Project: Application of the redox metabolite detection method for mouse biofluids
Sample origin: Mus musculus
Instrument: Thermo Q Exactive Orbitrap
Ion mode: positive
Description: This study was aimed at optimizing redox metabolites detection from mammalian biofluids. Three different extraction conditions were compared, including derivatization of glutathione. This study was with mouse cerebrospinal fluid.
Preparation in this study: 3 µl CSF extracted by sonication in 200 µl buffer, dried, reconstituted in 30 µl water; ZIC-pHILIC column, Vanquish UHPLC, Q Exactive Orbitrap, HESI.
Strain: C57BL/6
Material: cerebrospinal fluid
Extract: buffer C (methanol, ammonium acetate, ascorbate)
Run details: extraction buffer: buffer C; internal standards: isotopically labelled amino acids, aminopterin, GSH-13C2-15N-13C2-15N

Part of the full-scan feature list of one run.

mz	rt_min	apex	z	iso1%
517.388	1.37	3.4e4	-	-
760.218	1.37	2.7e4	-	-
143.118	1.37	2.7e4	-	-
769.708	1.40	2.8e4	-	-
713.646	1.40	2.8e4	-	-
99.092	1.40	2.7e4	-	-
337.143	1.40	2.6e4	-	-
144.927	1.42	1.3e5	-	-
958.876	1.42	2.7e4	-	-
126.091	1.42	2.7e4	-	-
122.060	1.45	2.9e4	-	-
356.221	1.45	2.5e4	-	-
908.857	1.45	2.1e4	-	-
780.705	1.47	4.3e4	-	-
364.136	1.47	3.5e4	-	-
445.119	1.47	2.5e4	-	-
278.268	1.47	2.4e4	-	-
126.103	1.47	2.3e4	-	-
118.086	1.47	2.1e4	-	-
339.311	1.50	8.0e4	-	-
220.182	1.50	3.0e4	-	-
241.059	1.50	2.6e4	-	-
221.074	1.50	2.3e4	-	-
185.117	1.52	2.4e4	-	-
489.303	1.55	2.5e4	-	-
154.134	1.55	2.3e4	-	-
286.117	1.57	4.3e4	-	-
238.099	1.57	3.6e4	-	-
410.186	1.57	3.1e4	-	-
251.070	1.57	2.9e4	-	-
355.284	1.57	2.8e4	-	-
74.103	1.57	2.7e4	-	-
117.102	1.60	4.4e4	-	-
682.596	1.60	3.4e4	-	-
392.373	1.60	3.1e4	-	-
473.343	1.60	3.0e4	-	-
588.446	1.60	2.9e4	-	-
181.122	1.60	2.5e4	-	-
893.832	1.60	2.1e4	-	-
139.018	1.62	3.4e4	-	-
170.165	1.62	2.5e4	-	-
79.021	1.62	2.3e4	-	-
304.205	1.62	2.2e4	-	-
752.513	1.65	2.9e4	-	-
279.180	1.65	2.5e4	-	-
169.086	1.65	2.3e4	-	-
278.268	1.67	3.2e4	-	-
872.767	1.67	2.8e4	-	-
118.086	1.67	2.5e4	-	-
153.102	1.67	2.5e4	-	-
450.368	1.67	2.3e4	-	-
439.382	1.67	2.2e4	-	-
98.096	1.67	2.1e4	-	-
74.080	1.70	6.1e4	-	-
806.721	1.70	3.2e4	-	-
124.039	1.70	2.5e4	-	-
362.369	1.70	2.2e4	-	-
322.910	1.72	3.7e4	-	-
738.659	1.72	3.3e4	-	-
289.273	1.72	2.8e4	-	-
225.196	1.72	2.5e4	-	-
74.060	1.72	2.4e4	-	-
118.068	1.75	2.9e4	-	-
226.097	1.75	2.7e4	-	-
126.128	1.75	2.6e4	-	-
150.128	1.75	2.4e4	-	-
74.094	1.77	1.4e5	-	-
173.154	1.77	2.1e4	-	-
628.193	1.82	6.7e4	1	55
702.211	1.82	5.0e4	1	67
776.230	1.82	4.0e4	-	-
139.075	1.82	3.8e4	-	-
665.466	1.82	3.3e4	-	-
436.303	1.82	3.1e4	-	-
508.188	1.82	3.0e4	-	-
860.767	1.82	2.5e4	-	-
178.131	1.82	2.3e4	-	-
431.384	1.85	8.6e4	-	-
447.135	1.85	4.6e4	-	-
554.175	1.85	4.1e4	-	-
445.119	1.85	3.8e4	-	-
540.447	1.85	2.8e4	-	-
371.101	1.87	6.2e4	-	-
223.063	1.87	4.5e4	-	-
297.082	1.87	4.4e4	-	-
335.010	1.87	3.0e4	-	-
135.080	1.87	2.9e4	-	-
296.243	1.87	2.5e4	-	-
478.388	1.87	2.2e4	-	-
332.005	1.90	3.5e4	-	-
164.067	1.90	3.2e4	-	-
400.253	1.90	3.1e4	-	-
417.376	1.90	2.9e4	-	-
337.296	1.90	2.6e4	-	-
451.291	1.92	3.8e4	-	-
432.237	1.92	3.1e4	-	-
384.310	1.92	2.9e4	-	-
287.148	1.95	1.1e5	-	-
479.322	1.95	9.3e4	-	-
759.220	1.95	6.1e4	-	-
